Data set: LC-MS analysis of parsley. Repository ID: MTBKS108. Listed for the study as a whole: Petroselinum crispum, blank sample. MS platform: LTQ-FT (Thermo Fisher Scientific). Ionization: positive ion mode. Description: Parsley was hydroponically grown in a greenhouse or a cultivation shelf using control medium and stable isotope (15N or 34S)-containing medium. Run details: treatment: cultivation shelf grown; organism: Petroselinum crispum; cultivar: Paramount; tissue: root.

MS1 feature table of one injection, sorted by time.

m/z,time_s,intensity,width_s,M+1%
520.3385,4991,4.7e6,25,23
1039.6744,4995,1.8e5,17,57
454.2921,5029,1.0e6,22,19
522.2821,5053,4.8e5,33,22
345.2532,5082,6.5e5,22,19
689.4997,5082,1.4e5,18,47
343.2373,5116,6.0e6,21,15
685.4676,5118,1.7e6,19,39
301.1067,5166,1.1e6,24,14
233.0443,5166,5.9e5,22,11
233.0444,5176,3.2e5,14,-
1040.4727,5212,3.4e5,21,51
284.2004,5215,1.9e5,13,-
272.0994,5215,1.8e5,10,-
614.2796,5218,2.5e5,9,-
552.8546,5218,2.2e5,19,-
691.0626,5218,2.2e5,16,-
502.5945,5218,1.4e5,12,-
552.8834,5220,2.4e5,8,-
560.1593,5220,1.6e5,24,-
203.0330,5221,5.5e5,25,21
1127.6399,5221,1.6e5,32,-
1122.3584,5221,1.6e5,32,-
271.0964,5223,1.3e6,23,19
244.0604,5223,4.1e5,17,13
357.2211,5223,2.0e5,11,25
1120.6084,5223,1.9e5,32,-
614.2904,5224,3.8e5,9,-
552.8667,5224,3.3e5,20,-
962.2441,5224,3.0e5,26,-
502.6026,5224,2.1e5,11,-
518.4635,5224,1.8e5,27,-
394.9089,5224,1.6e5,23,-
203.0338,5226,9.7e5,25,9
770.5420,5226,4.8e5,24,-
755.4314,5226,3.7e5,18,50
964.8269,5226,3.0e5,26,-
517.7168,5226,2.9e5,27,-
1022.7243,5226,2.8e5,21,77
516.9721,5226,2.5e5,27,-
614.7420,5226,2.5e5,27,-
967.4237,5226,2.4e5,27,-
750.2054,5226,2.4e5,29,-
1230.8588,5226,2.4e5,21,-
959.6748,5226,2.1e5,27,-
673.2203,5226,2.0e5,29,-
470.3417,5226,2.0e5,24,-
1023.7249,5226,2.0e5,9,44
1124.1136,5226,1.8e5,32,-
481.1339,5226,1.7e5,29,-
1382.1187,5226,1.7e5,21,-
954.6764,5226,1.6e5,21,52
518.8378,5226,1.5e5,29,-
563.8364,5226,1.5e5,29,-
839.1605,5226,1.4e5,27,-
691.0829,5227,3.4e5,20,-
653.4719,5227,3.1e5,24,54
519.2125,5227,2.8e5,27,30
843.0973,5227,2.7e5,29,-
762.5461,5227,2.6e5,21,59
567.3945,5227,2.1e5,21,38
560.3205,5227,2.0e5,27,-
689.4935,5227,1.7e5,27,-
1083.7242,5227,1.6e5,20,85
601.3952,5227,1.5e5,27,-
969.6758,5229,3.6e6,23,69
671.4824,5229,8.5e5,24,49
1211.8445,5229,5.8e5,20,95
1028.7143,5229,4.1e5,23,77
614.2982,5229,4.1e5,18,-
640.4153,5229,4.0e5,24,51
552.8734,5229,3.7e5,14,-
859.5672,5229,3.5e5,23,62
357.2212,5229,2.9e5,16,28
612.6463,5229,2.2e5,27,-
1193.8336,5229,2.1e5,18,69
562.0730,5229,2.1e5,29,-
675.7517,5229,2.0e5,27,-
573.3728,5229,1.9e5,27,-
394.9130,5229,1.8e5,20,-
992.6937,5229,1.7e5,21,81
815.5405,5229,1.6e5,21,-
613.6924,5229,1.4e5,27,-
931.6617,5229,1.4e5,21,74
1105.7126,5229,1.4e5,24,-
518.0899,5229,1.3e5,26,-
768.5347,5230,3.6e6,23,52
485.3411,5230,3.0e6,27,35
745.5191,5230,2.2e6,24,47
544.3784,5230,1.8e6,27,33
987.6874,5230,1.4e6,21,73
526.3679,5230,1.2e6,26,37
841.5559,5230,8.3e5,21,61
1010.7033,5230,6.6e5,23,75
284.2008,5230,5.5e5,15,25
581.3782,5230,4.6e5,20,46
913.6509,5230,4.3e5,21,60
614.3069,5230,3.9e5,11,-
552.8807,5230,3.1e5,9,-
1229.8551,5230,2.6e5,21,-
